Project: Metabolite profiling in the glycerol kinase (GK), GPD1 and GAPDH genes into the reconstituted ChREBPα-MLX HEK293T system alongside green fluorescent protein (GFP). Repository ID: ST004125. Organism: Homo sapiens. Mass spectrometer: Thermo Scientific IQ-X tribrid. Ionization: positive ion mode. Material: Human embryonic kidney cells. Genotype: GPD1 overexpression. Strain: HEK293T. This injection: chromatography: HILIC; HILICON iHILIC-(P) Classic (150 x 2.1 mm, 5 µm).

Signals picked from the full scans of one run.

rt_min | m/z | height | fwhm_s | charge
3.92 | 232.125 | 1.4e5 | 9 | -
3.92 | 160.043 | 1.3e5 | 13 | -
3.92 | 232.180 | 1.3e5 | 13 | -
3.92 | 241.080 | 1.2e5 | 9 | -
3.92 | 175.108 | 9.2e4 | 9 | -
3.92 | 601.335 | 7.8e4 | 4 | -
3.92 | 72.081 | 7.7e4 | 131 | -
3.92 | 232.188 | 7.6e4 | 12 | -
3.92 | 159.077 | 7.5e4 | 45 | -
3.92 | 253.118 | 7.4e4 | 6 | -
3.92 | 97.076 | 7.3e4 | 7 | -
3.92 | 133.080 | 7.2e4 | 128 | -
3.92 | 111.092 | 6.5e4 | 10 | -
3.92 | 350.122 | 5.9e4 | 11 | -
3.92 | 232.118 | 5.6e4 | 21 | -
3.92 | 248.150 | 5.2e4 | 12 | -
3.92 | 333.123 | 4.9e4 | 8 | -
3.92 | 382.173 | 4.2e4 | 9 | -
3.92 | 347.139 | 4.0e4 | 14 | -
3.92 | 423.217 | 3.9e4 | 9 | -
3.92 | 174.128 | 3.8e4 | 10 | -
3.92 | 443.214 | 3.7e4 | 4 | -
3.92 | 302.136 | 3.6e4 | 24 | -
3.95 | 219.098 | 1.2e5 | 9 | -
3.95 | 232.133 | 8.4e4 | 18 | -
3.95 | 199.144 | 6.9e4 | 15 | -
3.95 | 257.053 | 6.8e4 | 6 | -
3.95 | 106.050 | 5.0e4 | 8 | -
3.95 | 231.098 | 4.3e4 | 14 | -
3.97 | 136.048 | 2.4e5 | 11 | -
3.97 | 201.087 | 1.2e5 | 9 | -
3.97 | 269.125 | 9.1e4 | 15 | -
4.00 | 114.068 | 6.8e5 | 14 | 1
4.00 | 115.063 | 4.4e5 | 11 | 1
4.00 | 114.061 | 2.5e5 | 8 | -
4.00 | 152.022 | 2.2e5 | 11 | -
4.00 | 114.072 | 1.2e5 | 11 | -
4.00 | 328.097 | 1.1e5 | 11 | -
4.00 | 182.081 | 6.2e4 | 11 | -
4.02 | 115.087 | 2.7e5 | 14 | -
4.02 | 422.214 | 1.3e5 | 15 | -
4.02 | 228.122 | 1.3e5 | 9 | -
4.02 | 86.071 | 1.1e5 | 11 | -
4.02 | 310.148 | 6.9e4 | 8 | -
4.02 | 193.105 | 3.9e4 | 9 | -
4.05 | 162.022 | 3.3e5 | 11 | 1
4.05 | 103.087 | 2.5e5 | 12 | -
4.05 | 114.075 | 5.4e4 | 9 | -
4.05 | 345.112 | 4.0e4 | 22 | -
4.07 | 98.071 | 5.0e5 | 8 | -
4.07 | 279.132 | 1.2e5 | 8 | -
4.07 | 325.155 | 9.1e4 | 14 | -
4.07 | 355.173 | 8.1e4 | 6 | -
4.10 | 203.103 | 5.7e5 | 9 | 1
4.10 | 274.165 | 2.1e5 | 14 | 1
4.10 | 207.124 | 1.3e5 | 21 | -
4.10 | 242.114 | 1.3e5 | 12 | -
4.10 | 88.076 | 1.0e5 | 39 | -
4.10 | 260.124 | 9.7e4 | 8 | -
4.10 | 250.129 | 8.1e4 | 9 | -
4.10 | 166.098 | 7.5e4 | 21 | -
4.10 | 214.144 | 6.0e4 | 18 | -
4.10 | 284.332 | 4.6e4 | 15 | -
4.10 | 176.128 | 4.5e4 | 14 | -
4.10 | 206.103 | 4.3e4 | 9 | -
4.13 | 158.081 | 6.3e5 | 8 | -
4.13 | 126.066 | 2.9e5 | 9 | -
4.13 | 186.076 | 1.3e5 | 11 | -
4.13 | 119.090 | 4.3e4 | 25 | -
4.15 | 342.170 | 2.3e5 | 9 | 1
4.15 | 455.218 | 1.3e5 | 21 | 1
4.15 | 210.076 | 4.2e4 | 9 | -
4.17 | 250.082 | 7.1e5 | 12 | -
4.17 | 137.046 | 7.1e5 | 10 | 1
4.17 | 104.107 | 5.0e5 | 15 | 1
4.17 | 715.305 | 4.3e5 | 9 | 1
4.17 | 753.260 | 3.9e5 | 9 | 1
4.17 | 299.045 | 2.8e5 | 6 | -
4.17 | 201.124 | 2.8e5 | 7 | 1
4.17 | 162.113 | 2.7e5 | 7 | -
4.17 | 450.195 | 2.7e5 | 15 | 1
4.17 | 975.385 | 2.6e5 | 6 | 1
4.17 | 234.077 | 2.5e5 | 21 | -
4.17 | 132.077 | 2.2e5 | 6 | -
4.17 | 237.091 | 1.9e5 | 9 | -
4.17 | 400.220 | 1.9e5 | 16 | 1
4.17 | 86.060 | 1.8e5 | 22 | -
4.17 | 521.170 | 1.7e5 | 7 | -
4.17 | 227.114 | 1.3e5 | 9 | -
4.17 | 991.359 | 1.1e5 | 6 | -
4.17 | 332.146 | 1.1e5 | 18 | -
4.17 | 291.050 | 1.0e5 | 10 | -
4.17 | 953.403 | 1.0e5 | 7 | 1
4.17 | 404.172 | 1.0e5 | 7 | -
4.17 | 184.074 | 9.4e4 | 22 | -
4.17 | 195.113 | 8.4e4 | 18 | -
4.17 | 275.076 | 8.3e4 | 4 | -
4.17 | 161.092 | 7.8e4 | 10 | -
4.17 | 284.161 | 7.4e4 | 16 | -
4.17 | 260.150 | 6.7e4 | 10 | -
4.17 | 234.134 | 6.3e4 | 7 | -
4.17 | 335.161 | 5.8e4 | 9 | -
4.17 | 348.071 | 5.4e4 | 15 | -
4.17 | 314.172 | 5.4e4 | 13 | -
4.17 | 133.080 | 5.1e4 | 27 | -
4.17 | 242.100 | 4.8e4 | 7 | -
4.17 | 472.177 | 4.7e4 | 18 | -
4.17 | 262.129 | 4.4e4 | 6 | -
4.17 | 238.135 | 3.9e4 | 7 | -
4.17 | 475.190 | 3.9e4 | 12 | -
4.17 | 119.300 | 3.8e4 | 7 | -
4.17 | 240.084 | 3.6e4 | 10 | -
4.17 | 787.604 | 3.6e4 | 18 | -
4.20 | 192.069 | 2.5e5 | 9 | -
4.20 | 170.093 | 6.0e4 | 10 | -
4.20 | 129.102 | 5.8e4 | 18 | -
4.20 | 167.070 | 4.7e4 | 10 | -
4.20 | 276.102 | 4.0e4 | 9 | -
4.20 | 179.049 | 3.9e4 | 27 | -
4.22 | 275.107 | 3.3e5 | 9 | 1
4.22 | 131.118 | 1.6e5 | 12 | -
4.22 | 297.160 | 8.1e4 | 10 | -
4.22 | 168.006 | 6.0e4 | 6 | -
4.22 | 306.077 | 4.9e4 | 18 | -
4.22 | 408.199 | 4.8e4 | 13 | -
4.22 | 259.074 | 3.6e4 | 10 | -
4.25 | 85.076 | 5.5e5 | 12 | -
4.25 | 103.087 | 3.2e5 | 6 | -
4.25 | 266.056 | 3.0e5 | 18 | -
4.25 | 275.161 | 1.5e5 | 15 | -
4.25 | 330.061 | 1.2e5 | 7 | -
4.25 | 226.181 | 1.1e5 | 21 | 1
4.25 | 152.032 | 1.1e5 | 7 | -
4.25 | 228.086 | 7.6e4 | 13 | -
4.25 | 228.089 | 6.9e4 | 10 | -
4.25 | 309.145 | 6.5e4 | 13 | -
4.25 | 568.160 | 5.9e4 | 7 | -
4.25 | 305.171 | 3.8e4 | 15 | -
4.25 | 232.041 | 3.6e4 | 15 | -
4.27 | 192.102 | 2.8e5 | 12 | 1
4.27 | 189.988 | 2.2e5 | 10 | -
4.27 | 180.100 | 1.7e5 | 6 | -
4.27 | 221.092 | 1.5e5 | 10 | -
4.27 | 203.082 | 7.7e4 | 12 | -
4.27 | 467.201 | 7.3e4 | 9 | -
4.27 | 186.088 | 7.0e4 | 9 | -
4.27 | 229.096 | 5.3e4 | 9 | -
4.27 | 213.087 | 3.7e4 | 7 | -
4.30 | 276.145 | 4.0e5 | 16 | 1
4.30 | 298.115 | 2.5e5 | 9 | 1
4.30 | 309.091 | 1.0e5 | 9 | -
4.30 | 176.092 | 8.1e4 | 18 | -
4.30 | 292.140 | 7.4e4 | 9 | -
4.30 | 226.108 | 4.0e4 | 9 | -
4.30 | 154.086 | 4.0e4 | 15 | -
4.32 | 276.181 | 3.8e5 | 13 | 1
4.32 | 152.057 | 1.8e5 | 12 | -
4.32 | 226.083 | 1.5e5 | 9 | -
4.32 | 208.064 | 7.7e4 | 7 | -
4.32 | 268.118 | 4.3e4 | 7 | -
4.32 | 156.102 | 4.0e4 | 18 | -
4.32 | 328.223 | 3.8e4 | 7 | -
4.35 | 315.228 | 5.0e5 | 9 | 1
4.35 | 274.092 | 2.1e5 | 9 | -
4.35 | 292.103 | 1.5e5 | 10 | -
4.35 | 324.129 | 1.3e5 | 7 | -
4.35 | 159.115 | 1.1e5 | 10 | -
4.35 | 216.171 | 5.2e4 | 7 | -
4.35 | 274.140 | 4.0e4 | 9 | -
4.37 | 174.076 | 8.3e4 | 12 | -
4.37 | 196.097 | 4.8e4 | 6 | -
4.40 | 201.087 | 6.4e5 | 9 | -
4.40 | 184.061 | 5.7e5 | 9 | -
4.40 | 190.108 | 3.8e5 | 24 | 1
4.40 | 100.112 | 2.0e5 | 9 | -
4.40 | 147.077 | 1.8e5 | 15 | -
4.40 | 362.086 | 1.3e5 | 7 | -
4.40 | 252.123 | 1.2e5 | 6 | -
4.40 | 436.186 | 1.2e5 | 4 | -
4.40 | 230.104 | 9.9e4 | 19 | -
4.40 | 220.095 | 8.8e4 | 9 | -
4.42 | 283.070 | 6.5e5 | 10 | -
4.42 | 146.118 | 5.7e5 | 10 | 1
4.42 | 479.179 | 4.9e5 | 7 | -
4.42 | 241.111 | 4.6e5 | 21 | -
4.42 | 83.060 | 4.1e5 | 51 | -
4.42 | 174.014 | 3.6e5 | 7 | -
4.42 | 375.250 | 3.5e5 | 7 | -
4.42 | 120.066 | 2.8e5 | 31 | -
4.42 | 167.083 | 2.8e5 | 6 | -
4.42 | 84.044 | 2.3e5 | 9 | -
4.42 | 299.044 | 2.2e5 | 7 | -
4.42 | 208.170 | 1.9e5 | 12 | -
4.42 | 253.130 | 1.8e5 | 7 | -
4.42 | 341.183 | 1.5e5 | 25 | -
4.42 | 532.254 | 1.3e5 | 21 | -
4.42 | 106.050 | 1.1e5 | 6 | -
4.42 | 760.585 | 1.0e5 | 28 | -
4.42 | 148.061 | 9.6e4 | 6 | -
4.42 | 230.139 | 8.5e4 | 7 | -
4.42 | 371.194 | 8.3e4 | 6 | -
4.44 | 218.155 | 5.0e5 | 12 | -
4.44 | 85.029 | 3.8e5 | 10 | -
4.44 | 218.123 | 3.2e5 | 13 | -
4.44 | 384.177 | 3.2e5 | 12 | -
4.44 | 218.166 | 2.2e5 | 9 | -
4.44 | 218.159 | 1.9e5 | 10 | -
4.44 | 260.149 | 1.7e5 | 6 | -
4.44 | 239.125 | 1.4e5 | 10 | -
4.44 | 217.291 | 1.1e5 | 13 | -
4.44 | 425.207 | 1.1e5 | 13 | -
4.44 | 501.183 | 1.0e5 | 13 | -
4.44 | 482.406 | 8.2e4 | 6 | -
4.44 | 218.991 | 7.4e4 | 12 | -
4.49 | 219.137 | 6.9e5 | 13 | -
4.49 | 159.065 | 5.6e5 | 12 | -
4.49 | 148.076 | 3.9e5 | 7 | -
4.49 | 118.065 | 2.4e5 | 7 | -
4.49 | 165.524 | 2.4e5 | 7 | -
4.49 | 212.074 | 2.0e5 | 12 | -
4.49 | 261.145 | 1.3e5 | 19 | -
4.52 | 121.078 | 3.7e5 | 9 | -
4.52 | 268.133 | 2.7e5 | 7 | -
4.52 | 435.271 | 2.6e5 | 7 | -
4.52 | 91.055 | 2.1e5 | 10 | -
4.52 | 166.652 | 1.8e5 | 9 | -
4.52 | 190.087 | 1.6e5 | 9 | -
4.52 | 77.039 | 1.6e5 | 7 | -
4.52 | 392.080 | 1.4e5 | 6 | -
4.52 | 93.070 | 1.2e5 | 9 | -
4.54 | 120.087 | 5.1e5 | 7 | -
4.54 | 120.077 | 4.6e5 | 7 | -
4.54 | 166.099 | 4.5e5 | 9 | -
4.54 | 120.088 | 1.6e5 | 7 | -
4.54 | 120.090 | 1.6e5 | 9 | -
4.54 | 234.098 | 1.5e5 | 6 | -
4.54 | 379.165 | 1.5e5 | 4 | -
4.54 | 121.065 | 1.2e5 | 9 | -
4.54 | 244.064 | 9.3e4 | 7 | -
4.54 | 548.296 | 6.6e4 | 10 | -
4.54 | 79.054 | 3.8e4 | 9 | -
4.57 | 172.061 | 6.4e5 | 6 | -
4.57 | 211.069 | 4.4e5 | 6 | -
4.57 | 227.043 | 4.1e5 | 6 | -
4.57 | 120.076 | 2.7e5 | 12 | -
4.57 | 171.076 | 1.5e5 | 7 | -
4.57 | 139.098 | 1.3e5 | 13 | -
4.57 | 242.158 | 1.0e5 | 27 | -
4.57 | 297.160 | 8.4e4 | 13 | -
4.57 | 131.053 | 5.3e4 | 18 | -
4.62 | 285.084 | 5.7e4 | 7 | -
4.62 | 133.080 | 4.9e4 | 20 | -
4.64 | 239.125 | 7.4e4 | 9 | -
4.64 | 131.118 | 6.9e4 | 20 | -
4.64 | 260.186 | 5.7e4 | 21 | -
4.64 | 159.077 | 5.5e4 | 23 | -
4.64 | 164.057 | 4.8e4 | 6 | -
4.64 | 76.039 | 4.2e4 | 20 | -
4.64 | 127.087 | 4.0e4 | 22 | -
4.67 | 88.076 | 2.5e5 | 11 | -
4.67 | 220.118 | 1.8e5 | 6 | -
4.67 | 203.103 | 1.5e5 | 12 | -
4.67 | 226.181 | 8.6e4 | 21 | -
4.67 | 189.124 | 8.4e4 | 21 | -
4.67 | 170.081 | 6.0e4 | 12 | -
4.67 | 246.170 | 5.6e4 | 9 | -
4.67 | 233.158 | 4.6e4 | 11 | -
4.67 | 252.123 | 4.0e4 | 9 | -
4.69 | 227.139 | 2.5e5 | 20 | 1
4.69 | 312.112 | 1.6e5 | 8 | -
4.69 | 461.255 | 1.4e5 | 11 | -
4.69 | 205.082 | 1.3e5 | 9 | -
4.69 | 227.064 | 1.1e5 | 6 | -
4.69 | 243.038 | 9.8e4 | 8 | -
4.69 | 115.070 | 9.0e4 | 28 | -
4.69 | 158.154 | 7.0e4 | 22 | -
4.69 | 228.086 | 6.6e4 | 15 | -
4.69 | 310.202 | 6.3e4 | 22 | -
4.69 | 306.264 | 6.1e4 | 20 | -
4.69 | 146.081 | 5.8e4 | 12 | -
4.69 | 400.245 | 5.6e4 | 11 | -
4.69 | 164.074 | 5.5e4 | 8 | -
4.69 | 147.113 | 5.0e4 | 26 | -
4.69 | 409.213 | 4.3e4 | 12 | -
4.69 | 188.111 | 4.0e4 | 20 | -
4.69 | 230.140 | 3.9e4 | 17 | -
4.69 | 226.144 | 3.8e4 | 18 | -
4.69 | 246.134 | 3.8e4 | 9 | -
4.69 | 714.375 | 3.6e4 | 12 | -
4.72 | 466.198 | 5.0e5 | 11 | 1
4.72 | 124.087 | 4.2e5 | 20 | 1
4.72 | 214.091 | 1.9e5 | 26 | -
4.72 | 103.087 | 1.2e5 | 8 | -
4.72 | 101.071 | 1.1e5 | 20 | -
4.72 | 230.104 | 1.1e5 | 24 | -
4.72 | 299.044 | 1.0e5 | 20 | -
4.72 | 129.066 | 9.1e4 | 36 | -
4.72 | 210.113 | 8.3e4 | 11 | -
4.72 | 85.076 | 8.0e4 | 9 | -
4.72 | 267.109 | 7.7e4 | 6 | -
4.72 | 218.103 | 7.0e4 | 11 | -
4.72 | 228.113 | 6.3e4 | 15 | -
4.72 | 488.180 | 4.7e4 | 8 | -
4.72 | 205.064 | 3.6e4 | 9 | -
4.74 | 250.081 | 3.9e5 | 9 | 1
4.74 | 266.055 | 2.6e5 | 9 | 1
4.74 | 111.055 | 1.2e5 | 17 | -
4.74 | 113.048 | 9.3e4 | 9 | -
4.74 | 228.110 | 6.2e4 | 15 | -
4.74 | 132.077 | 6.0e4 | 15 | -
4.74 | 243.171 | 6.0e4 | 14 | -
4.74 | 341.158 | 5.7e4 | 9 | -
4.74 | 253.155 | 5.0e4 | 6 | -
4.77 | 219.171 | 2.8e5 | 8 | -
4.77 | 112.053 | 1.4e5 | 9 | -
4.77 | 162.113 | 5.4e4 | 11 | -
4.79 | 172.097 | 2.0e5 | 18 | -
4.79 | 151.144 | 2.0e5 | 8 | -
4.79 | 413.142 | 4.1e4 | 12 | -
4.85 | 326.147 | 5.0e5 | 9 | 1
4.85 | 168.066 | 3.9e5 | 18 | 1
4.85 | 102.128 | 3.8e5 | 20 | -
4.85 | 280.140 | 3.6e5 | 8 | 1
4.85 | 99.055 | 2.6e5 | 18 | -
4.85 | 298.098 | 2.5e5 | 8 | 1
4.85 | 216.098 | 2.1e5 | 6 | -
4.85 | 102.091 | 1.9e5 | 8 | -
4.85 | 342.170 | 1.8e5 | 17 | -
4.85 | 258.057 | 1.6e5 | 8 | -
4.85 | 172.116 | 1.5e5 | 21 | -
4.85 | 207.124 | 1.5e5 | 15 | -
4.85 | 102.055 | 1.5e5 | 9 | -
4.85 | 208.170 | 1.5e5 | 21 | 1
4.85 | 194.154 | 1.3e5 | 21 | -
4.85 | 212.165 | 1.2e5 | 18 | -
4.85 | 285.120 | 1.1e5 | 8 | -
4.85 | 202.180 | 1.0e5 | 21 | -
4.85 | 310.177 | 9.3e4 | 17 | -
4.85 | 221.102 | 9.3e4 | 17 | -
4.85 | 146.027 | 9.3e4 | 8 | -
4.85 | 203.139 | 9.0e4 | 20 | -
4.85 | 306.077 | 8.7e4 | 6 | -
4.85 | 322.162 | 8.6e4 | 6 | -
4.85 | 231.171 | 7.9e4 | 9 | -
4.85 | 173.092 | 7.7e4 | 25 | -
4.85 | 284.161 | 7.4e4 | 8 | -
4.85 | 169.097 | 7.4e4 | 20 | -
4.85 | 228.089 | 7.2e4 | 15 | -
4.85 | 274.093 | 7.2e4 | 20 | -
4.85 | 160.043 | 7.0e4 | 15 | -
4.85 | 292.103 | 6.9e4 | 18 | -
4.85 | 165.114 | 6.8e4 | 22 | -
4.85 | 182.191 | 6.7e4 | 20 | -
4.85 | 601.336 | 6.6e4 | 9 | -
4.85 | 362.086 | 6.3e4 | 6 | -
4.85 | 196.097 | 5.8e4 | 22 | -
4.85 | 174.076 | 5.6e4 | 20 | -
4.85 | 220.095 | 5.3e4 | 22 | -
4.85 | 219.085 | 5.1e4 | 8 | -
4.85 | 177.070 | 5.1e4 | 6 | -
4.85 | 100.076 | 5.0e4 | 20 | -
4.85 | 188.056 | 4.9e4 | 6 | -
4.85 | 115.087 | 4.8e4 | 8 | -
4.85 | 394.354 | 4.8e4 | 11 | -
4.85 | 192.033 | 4.6e4 | 6 | -
4.85 | 162.022 | 4.6e4 | 18 | -
4.85 | 334.082 | 4.6e4 | 20 | -
4.85 | 234.134 | 4.5e4 | 8 | -
4.85 | 209.165 | 4.5e4 | 6 | -
4.85 | 237.124 | 4.3e4 | 20 | -
4.85 | 331.096 | 4.3e4 | 15 | -
4.85 | 219.081 | 4.2e4 | 16 | -
4.85 | 219.109 | 4.1e4 | 17 | -
4.85 | 225.197 | 4.0e4 | 8 | -
4.85 | 309.091 | 3.8e4 | 14 | -
4.85 | 150.058 | 3.7e4 | 15 | -
4.85 | 113.071 | 3.6e4 | 20 | -
4.85 | 98.097 | 3.6e4 | 6 | -
4.87 | 194.049 | 6.3e5 | 12 | 1
4.87 | 180.102 | 4.1e5 | 6 | 1
4.87 | 186.113 | 4.1e5 | 8 | 1
4.87 | 258.109 | 2.9e5 | 6 | 1
4.87 | 174.113 | 2.8e5 | 6 | -
4.87 | 160.097 | 2.5e5 | 8 | -
4.87 | 126.066 | 1.7e5 | 6 | -
4.87 | 144.066 | 1.7e5 | 31 | -
4.87 | 150.055 | 1.6e5 | 17 | -
4.87 | 106.050 | 1.2e5 | 15 | -
4.87 | 262.129 | 9.2e4 | 6 | -
4.87 | 198.059 | 8.7e4 | 8 | -
4.87 | 227.114 | 5.7e4 | 23 | -
4.87 | 219.110 | 5.7e4 | 8 | -
4.87 | 120.102 | 5.0e4 | 21 | -
4.87 | 161.092 | 4.8e4 | 20 | -
4.87 | 236.150 | 4.6e4 | 8 | -
4.87 | 151.097 | 4.6e4 | 22 | -
4.87 | 246.109 | 4.4e4 | 8 | -
4.87 | 157.097 | 3.8e4 | 19 | -
4.87 | 200.184 | 3.7e4 | 23 | -
4.87 | 100.039 | 3.6e4 | 19 | -
